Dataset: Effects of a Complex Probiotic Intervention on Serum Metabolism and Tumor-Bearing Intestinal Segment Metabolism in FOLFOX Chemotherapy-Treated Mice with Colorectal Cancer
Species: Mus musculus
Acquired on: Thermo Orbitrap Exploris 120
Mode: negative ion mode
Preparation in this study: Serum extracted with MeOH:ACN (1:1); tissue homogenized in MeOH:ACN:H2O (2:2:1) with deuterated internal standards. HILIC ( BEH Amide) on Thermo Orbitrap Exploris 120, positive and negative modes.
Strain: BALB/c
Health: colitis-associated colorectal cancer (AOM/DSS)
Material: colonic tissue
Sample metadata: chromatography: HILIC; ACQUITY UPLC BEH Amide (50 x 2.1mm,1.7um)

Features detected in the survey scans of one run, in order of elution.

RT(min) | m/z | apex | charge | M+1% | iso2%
0.64 | 202.090 | 3.5e5 | - | - | -
0.64 | 832.602 | 3.3e5 | - | - | -
0.64 | 826.551 | 3.3e5 | - | - | -
0.64 | 454.224 | 3.3e5 | - | - | -
0.64 | 84.835 | 2.8e5 | - | - | -
0.64 | 77.837 | 2.7e5 | - | - | -
0.64 | 1052.750 | 2.7e5 | - | - | -
0.64 | 983.595 | 2.2e5 | - | - | -
0.64 | 807.586 | 2.0e5 | - | - | -
0.64 | 154.036 | 1.9e5 | - | - | -
0.65 | 744.551 | 1.6e6 | 1 | 45 | -
0.65 | 171.102 | 1.6e6 | 1 | 14 | -
0.65 | 672.494 | 1.4e6 | 1 | 40 | 25
0.65 | 955.566 | 1.3e6 | - | - | -
0.65 | 821.561 | 1.2e6 | - | - | -
0.65 | 90.955 | 5.7e5 | - | - | -
0.65 | 948.581 | 5.0e5 | - | - | -
0.65 | 90.731 | 4.3e5 | - | - | -
0.65 | 686.510 | 4.2e5 | - | - | -
0.65 | 889.554 | 3.4e5 | - | - | -
0.65 | 91.066 | 2.8e5 | - | - | -
0.65 | 90.842 | 2.0e5 | - | - | -
0.66 | 329.232 | 2.0e6 | 1 | 17 | -
0.66 | 814.558 | 1.3e6 | 1 | 48 | -
0.66 | 131.071 | 1.2e6 | - | - | -
0.66 | 356.097 | 7.2e5 | - | - | -
0.66 | 916.552 | 5.8e5 | - | - | -
0.66 | 943.590 | 4.3e5 | - | - | -
0.66 | 179.034 | 3.4e5 | - | - | -
0.66 | 397.258 | 2.4e5 | - | - | -
0.66 | 142.025 | 1.9e5 | - | - | -
0.66 | 285.269 | 1.8e5 | - | - | -
0.67 | 121.029 | 2.1e6 | 1 | 8 | -
0.67 | 957.580 | 2.0e6 | - | - | -
0.67 | 101.060 | 1.6e6 | - | - | -
0.67 | 929.550 | 1.4e6 | 1 | 57 | -
0.67 | 953.548 | 1.1e6 | 1 | 62 | -
0.67 | 315.195 | 8.2e5 | - | - | -
0.67 | 804.570 | 7.3e5 | 1 | 55 | -
0.67 | 324.216 | 5.9e5 | - | - | -
0.67 | 446.238 | 5.7e5 | - | - | -
0.67 | 931.567 | 5.4e5 | - | - | -
0.67 | 917.585 | 5.3e5 | - | - | -
0.67 | 201.149 | 4.4e5 | - | - | -
0.67 | 475.198 | 4.3e5 | - | - | -
0.67 | 874.540 | 3.5e5 | - | - | -
0.67 | 189.112 | 3.4e5 | - | - | -
0.67 | 927.527 | 3.2e5 | - | - | -
0.67 | 125.060 | 3.1e5 | - | - | -
0.67 | 890.540 | 3.0e5 | - | - | -
0.67 | 87.840 | 2.9e5 | - | - | -
0.67 | 131.993 | 2.9e5 | - | - | -
0.67 | 982.579 | 2.7e5 | - | - | -
0.67 | 392.227 | 2.3e5 | - | - | -
0.67 | 357.081 | 2.0e5 | - | - | -
0.67 | 88.064 | 1.7e5 | - | - | -
0.67 | 565.349 | 1.7e5 | - | - | -
0.68 | 542.258 | 1.5e6 | 1 | 32 | -
0.68 | 159.102 | 1.4e6 | - | - | -
0.68 | 227.066 | 1.2e6 | - | - | -
0.68 | 119.036 | 1.1e6 | - | - | -
0.68 | 958.569 | 1.0e6 | - | - | -
0.68 | 115.040 | 9.1e5 | - | - | -
0.68 | 891.570 | 8.1e5 | - | - | -
0.68 | 133.050 | 7.3e5 | - | - | -
0.68 | 802.555 | 3.4e5 | - | - | -
0.68 | 821.601 | 3.2e5 | - | - | -
0.68 | 530.323 | 2.8e5 | - | - | -
0.68 | 863.538 | 2.5e5 | - | - | -
0.68 | 496.244 | 2.3e5 | - | - | -
0.68 | 327.217 | 2.1e5 | - | - | -
0.68 | 349.200 | 1.8e5 | - | - | -
0.69 | 819.549 | 7.3e5 | - | - | -
0.69 | 933.584 | 7.3e5 | - | - | -
0.69 | 157.086 | 6.1e5 | - | - | -
0.69 | 525.232 | 5.6e5 | 1 | 48 | -
0.69 | 294.045 | 4.7e5 | - | - | -
0.69 | 287.087 | 4.5e5 | - | - | -
0.69 | 290.061 | 4.5e5 | - | - | -
0.69 | 892.554 | 4.3e5 | - | - | -
0.69 | 544.274 | 3.7e5 | - | - | -
0.69 | 777.582 | 2.4e5 | - | - | -
0.69 | 188.034 | 2.2e5 | - | - | -
0.69 | 269.175 | 2.1e5 | - | - | -
0.69 | 880.531 | 1.9e5 | - | - | -
0.69 | 116.071 | 1.9e5 | - | - | -
0.69 | 333.279 | 1.9e5 | - | - | -
0.70 | 494.273 | 1.0e6 | 1 | 36 | -
0.70 | 472.290 | 7.5e5 | - | - | -
0.70 | 793.535 | 7.1e5 | - | - | -
0.70 | 905.550 | 6.2e5 | - | - | -
0.70 | 934.571 | 5.9e5 | - | - | -
0.70 | 688.489 | 5.9e5 | 1 | 42 | -
0.70 | 822.565 | 5.7e5 | - | - | -
0.70 | 907.568 | 5.6e5 | - | - | -
0.70 | 712.489 | 5.3e5 | 1 | 48 | -
0.70 | 446.274 | 4.9e5 | - | - | -
0.70 | 518.274 | 4.0e5 | - | - | -
0.70 | 574.284 | 3.9e5 | - | - | -
0.70 | 906.566 | 3.2e5 | - | - | -
